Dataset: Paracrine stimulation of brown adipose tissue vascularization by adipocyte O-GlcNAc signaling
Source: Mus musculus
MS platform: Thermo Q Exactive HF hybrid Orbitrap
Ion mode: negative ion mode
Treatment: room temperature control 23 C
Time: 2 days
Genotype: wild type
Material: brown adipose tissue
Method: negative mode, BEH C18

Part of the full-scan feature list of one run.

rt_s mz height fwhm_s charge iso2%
609 327.191 2.4e4 6 - -
609 183.010 2.3e4 6 - -
609 363.207 2.2e4 3 - -
609 157.051 1.9e4 15 - -
609 323.169 1.9e4 4 - -
609 145.087 1.8e4 15 - -
609 409.278 1.8e4 5 - -
609 306.728 1.6e4 3 - -
609 383.257 1.5e4 6 - -
609 473.308 1.5e4 7 - -
609 128.010 1.4e4 8 - -
609 147.066 1.3e4 7 - -
610 87.009 8.0e4 6 - -
610 341.196 5.5e4 6 - -
610 459.293 5.0e4 5 - -
610 160.098 4.6e4 11 - -
610 146.082 3.9e4 7 - -
610 369.241 3.3e4 14 - -
610 180.034 3.3e4 6 - -
610 220.965 3.1e4 5 - -
610 341.270 2.1e4 3 - -
610 185.118 2.0e4 14 - -
610 153.019 1.9e4 11 - -
610 173.118 1.9e4 13 - -
610 105.019 1.7e4 22 - -
610 99.007 1.6e4 14 - -
610 249.149 1.6e4 13 - -
610 126.031 1.6e4 74 - -
610 74.025 1.4e4 11 - -
610 181.992 1.3e4 6 - -
610 204.124 6.3e4 11 - -
610 104.035 2.4e4 13 - -
610 965.557 1.7e4 9 1 -
610 328.168 1.3e4 8 - -
610 186.930 1.2e4 9 - -
610 201.077 1.2e4 10 - -
611 190.109 1.5e5 7 1 -
611 391.262 1.3e5 3 1 -
611 115.921 8.8e4 19 - -
611 335.150 1.4e4 4 - -
611 264.168 1.3e4 13 - -
611 242.943 1.2e4 10 - -
611 313.275 1.2e4 3 - -
611 94.990 1.2e4 5 - -
611 368.289 1.1e4 6 - -
612 301.238 2.0e5 3 1 -
612 585.510 1.9e5 3 1 14
612 714.510 1.6e5 7 - -
612 180.973 1.6e5 11 - -
612 401.291 1.5e5 3 1 -
612 666.537 1.2e5 3 - -
612 391.208 8.9e4 4 1 -
612 174.956 8.5e4 46 - -
612 355.158 6.9e4 3 - -
612 256.228 6.4e4 4 - -
612 852.580 6.0e4 16 - -
612 416.203 4.9e4 3 - -
612 349.242 4.8e4 3 - -
612 511.472 4.5e4 3 - -
612 736.494 4.0e4 5 1 -
612 384.935 3.8e4 9 - -
612 533.454 3.7e4 3 - -
612 735.521 3.5e4 3 1 -
612 767.546 3.4e4 6 - -
612 125.001 3.4e4 6 - -
612 309.174 3.2e4 6 - -
612 492.309 3.1e4 3 - -
612 185.082 3.1e4 169 - -
612 824.547 3.0e4 11 1 -
612 508.304 2.7e4 3 - -
612 255.509 2.0e4 3 - -
612 77.793 1.8e4 6 - -
612 81.297 1.8e4 6 - -
612 94.981 1.6e4 6 - -
612 393.294 1.5e4 13 - -
612 84.801 1.4e4 4 - -
612 309.153 1.2e4 4 - -
612 248.960 2.5e5 11 1 -
612 316.948 1.3e5 7 - -
612 459.195 5.7e4 4 - -
612 552.366 3.6e4 3 - -
612 613.337 3.1e4 3 - -
612 527.182 3.1e4 3 - -
612 361.236 2.8e4 3 - -
612 442.166 2.7e4 4 - -
612 742.540 2.5e4 5 - -
612 254.917 1.6e4 4 - -
612 452.922 1.5e4 6 - -
612 232.987 1.3e4 6 - -
612 353.200 1.2e4 4 - -
613 450.299 7.8e4 3 - -
613 896.566 7.1e4 13 - -
613 642.363 4.8e4 3 - -
613 393.171 3.8e4 21 - -
613 964.554 2.7e4 11 - -
613 541.457 2.7e5 3 1 6
613 531.429 1.1e5 3 1 26
613 558.449 3.5e4 3 - -
613 340.210 3.4e4 5 - -
613 391.241 2.6e4 3 - -
614 423.251 1.2e5 3 1 -
614 533.285 3.6e4 3 - -
614 88.818 2.6e4 3 - -
614 442.353 1.8e4 3 - -
615 129.976 8.5e4 5 - -
615 102.957 8.0e4 12 - -
615 146.966 2.7e4 3 - -
615 119.947 1.4e4 3 - -
615 818.550 1.2e4 3 - -
615 70.313 1.1e5 5 - -
615 366.226 8.7e4 3 - -
615 104.954 2.6e4 14 - -
615 644.373 2.0e4 3 - -
616 147.030 1.5e4 15 - -
616 183.030 1.3e4 3 - -
617 401.291 2.4e5 2 1 -
617 280.928 2.2e5 2 1 -
617 281.566 1.7e5 4 - -
617 282.241 1.4e5 3 3 -
617 485.211 1.1e5 4 - -
617 637.542 9.7e4 2 - -
617 488.314 6.4e4 3 - -
617 897.569 4.7e4 11 1 -
617 810.568 4.4e4 9 1 -
617 459.326 4.4e4 5 - -
617 553.197 4.4e4 3 - -
617 653.475 3.5e4 4 - -
617 231.932 3.4e4 4 - -
617 95.952 3.2e4 4 - -
617 411.206 3.0e4 4 - -
617 387.114 2.6e4 5 - -
617 341.270 2.5e4 2 - -
617 168.949 2.3e4 4 - -
617 128.960 2.3e4 4 - -
617 94.320 2.1e4 5 - -
617 249.976 2.0e4 6 - -
617 187.942 1.8e4 6 - -
617 241.181 1.6e4 69 - -
617 380.273 1.3e4 9 - -
617 96.960 3.0e5 2 - -
617 70.564 2.9e5 3 - -
617 491.314 1.8e5 3 - -
617 282.259 1.4e5 2 - -
617 421.226 1.3e5 4 1 -
617 206.970 1.1e5 4 - -
617 381.174 9.6e4 4 - -
617 70.565 8.9e4 3 - -
617 125.001 8.8e4 4 - -
617 857.522 8.8e4 4 1 -
617 506.324 7.1e4 4 - -
617 353.215 6.9e4 4 - -
617 653.585 6.9e4 5 1 -
617 181.072 6.8e4 171 - -
617 395.201 6.3e4 2 - -
617 309.174 6.2e4 2 - -
617 596.357 6.0e4 3 - -
617 183.010 5.9e4 2 - -
617 790.503 5.8e4 10 1 -
617 282.556 5.7e4 5 - -
617 96.970 5.7e4 2 - -
617 180.034 5.5e4 4 - -
617 351.290 5.3e4 4 - -
617 812.547 5.0e4 3 - -
617 152.986 5.0e4 4 - -
617 808.513 4.8e4 4 1 -
617 319.222 4.8e4 3 - -
617 282.876 4.6e4 4 - -
617 322.114 4.5e4 2 - -
617 279.956 4.3e4 3 - -
617 379.277 4.3e4 3 - -
617 627.540 4.1e4 5 - -
617 280.908 4.0e4 3 - -
617 77.793 3.9e4 2 - -
617 367.231 3.7e4 5 - -
617 81.297 3.6e4 2 - -
617 343.995 3.4e4 4 - -
617 834.567 3.4e4 6 - -
617 646.428 3.4e4 4 - -
617 409.180 2.8e4 4 - -
617 94.981 2.7e4 4 - -
617 367.285 2.6e4 4 - -
617 211.072 2.5e4 5 - -
617 193.035 1.9e4 21 - -
617 433.260 1.9e4 5 - -
617 155.002 1.8e4 6 - -
617 376.927 1.8e4 5 - -
617 848.549 1.8e4 7 - -
617 841.524 1.7e4 13 - -
617 93.035 1.6e4 14 - -
617 559.340 1.6e4 4 - -
617 98.025 1.6e4 17 - -
617 197.118 1.6e4 9 - -
617 87.310 1.5e4 4 - -
617 98.939 1.4e4 12 - -
618 455.250 2.7e5 2 1 -
618 585.486 2.1e5 4 1 -
618 450.299 1.5e5 3 - -
618 317.225 1.2e5 3 - -
618 613.524 1.1e5 4 1 -
618 242.176 9.8e4 6 - -
